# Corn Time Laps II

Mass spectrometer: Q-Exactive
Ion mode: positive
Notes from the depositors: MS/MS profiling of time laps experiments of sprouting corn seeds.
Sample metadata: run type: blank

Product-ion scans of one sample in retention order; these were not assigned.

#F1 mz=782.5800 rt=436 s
782.5889 (int. 0.27)
708.5518 (int. 0.10)
695.5203 (int. 0.51)
415.2815 (int. 0.04)
392.3414 (int. 0.02)
337.1458 (int. 0.09)
336.1445 (int. 0.09)
291.1407 (int. 0.03)
290.1383 (int. 0.03)
247.1533 (int. 0.04)
246.1484 (int. 0.05)
245.1377 (int. 0.02)
244.1339 (int. 0.03)
218.1547 (int. 0.03)
210.7668 (int. 0.02)
184.0734 (int. 1.00)
131.1043 (int. 0.02)
124.9998 (int. 0.03)
113.0596 (int. 0.03)
93.0696 (int. 0.03)
86.0965 (int. 0.14)

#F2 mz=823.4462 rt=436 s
755.4602 (int. 1.00)
506.1913 (int. 0.03)
475.2195 (int. 0.15)
453.2399 (int. 0.11)
449.0116 (int. 0.03)
383.2310 (int. 0.03)
325.2113 (int. 0.17)
196.9940 (int. 0.03)
156.9639 (int. 0.13)

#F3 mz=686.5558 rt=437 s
447.3463 (int. 0.02)
319.2522 (int. 0.03)
315.1426 (int. 0.09)
297.1317 (int. 0.10)
259.0812 (int. 0.12)
241.0706 (int. 1.00)
223.0597 (int. 0.22)
197.0805 (int. 0.19)
195.0654 (int. 0.36)
179.0703 (int. 0.06)
169.0858 (int. 0.11)
169.0499 (int. 0.33)
167.0697 (int. 0.03)
155.0698 (int. 0.04)
151.0755 (int. 0.23)
141.0546 (int. 0.04)
123.0808 (int. 0.05)

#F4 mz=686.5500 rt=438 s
336.7671 (int. 0.04)
315.1441 (int. 0.06)
297.1334 (int. 0.17)
296.6762 (int. 0.05)
259.0809 (int. 0.17)
241.0707 (int. 1.00)
223.0602 (int. 0.30)
197.0809 (int. 0.29)
195.0653 (int. 0.33)
180.1182 (int. 0.04)
179.0715 (int. 0.04)
169.0872 (int. 0.06)
169.0497 (int. 0.43)
167.0703 (int. 0.05)
155.0712 (int. 0.05)
151.0752 (int. 0.35)
150.0647 (int. 0.04)
141.0548 (int. 0.05)
123.0807 (int. 0.06)
105.0701 (int. 0.04)
94.9266 (int. 0.04)
91.9296 (int. 0.03)

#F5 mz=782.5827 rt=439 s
782.5889 (int. 0.26)
708.5532 (int. 0.04)
695.5225 (int. 0.56)
415.2808 (int. 0.03)
412.2723 (int. 0.03)
393.3020 (int. 0.03)
389.9148 (int. 0.02)
361.0833 (int. 0.02)
339.9730 (int. 0.02)
184.0733 (int. 1.00)
146.9827 (int. 0.02)
86.0965 (int. 0.13)

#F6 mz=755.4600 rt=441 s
755.4604 (int. 1.00)
600.5067 (int. 0.02)
475.2189 (int. 0.24)
453.2374 (int. 0.13)
419.1924 (int. 0.01)
325.2115 (int. 0.22)
237.2527 (int. 0.01)
196.9953 (int. 0.04)
156.9637 (int. 0.21)
130.1705 (int. 0.01)
124.9375 (int. 0.05)

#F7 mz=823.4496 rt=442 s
755.4616 (int. 1.00)
526.7879 (int. 0.02)
475.2195 (int. 0.19)
461.2103 (int. 0.02)
453.2386 (int. 0.09)
325.2119 (int. 0.19)
196.9952 (int. 0.05)
156.9640 (int. 0.14)
132.1151 (int. 0.02)
124.9375 (int. 0.02)
86.0614 (int. 0.02)

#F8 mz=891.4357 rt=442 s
755.4607 (int. 1.00)
692.8567 (int. 0.05)
475.2189 (int. 0.17)
453.2381 (int. 0.06)
394.3943 (int. 0.04)
394.3415 (int. 0.04)
325.2128 (int. 0.15)
156.9638 (int. 0.08)
126.9053 (int. 0.04)

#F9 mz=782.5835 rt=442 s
782.5912 (int. 0.38)
721.7393 (int. 0.03)
708.5551 (int. 0.05)
695.5222 (int. 0.66)
628.9686 (int. 0.03)
429.4907 (int. 0.03)
415.2814 (int. 0.14)
255.9988 (int. 0.03)
185.0770 (int. 0.03)
184.0733 (int. 1.00)
86.0964 (int. 0.18)

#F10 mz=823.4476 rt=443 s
755.4597 (int. 1.00)
475.2211 (int. 0.19)
453.2392 (int. 0.10)
444.0854 (int. 0.03)
325.2112 (int. 0.21)
305.8422 (int. 0.03)
196.9956 (int. 0.03)
181.0441 (int. 0.03)
156.9640 (int. 0.18)
124.9375 (int. 0.05)
84.8737 (int. 0.02)

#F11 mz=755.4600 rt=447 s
755.4596 (int. 1.00)
647.3806 (int. 0.01)
638.4088 (int. 0.01)
613.2869 (int. 0.01)
600.5097 (int. 0.02)
475.2183 (int. 0.27)
468.4817 (int. 0.01)
453.2368 (int. 0.14)
419.1914 (int. 0.01)
366.7808 (int. 0.01)
325.2107 (int. 0.27)
196.9953 (int. 0.06)
156.9639 (int. 0.19)
124.9374 (int. 0.06)
109.8573 (int. 0.01)
88.9779 (int. 0.01)

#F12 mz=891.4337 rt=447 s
755.4592 (int. 1.00)
744.6107 (int. 0.06)
475.2195 (int. 0.28)
325.2114 (int. 0.21)
156.9635 (int. 0.10)
130.9193 (int. 0.06)
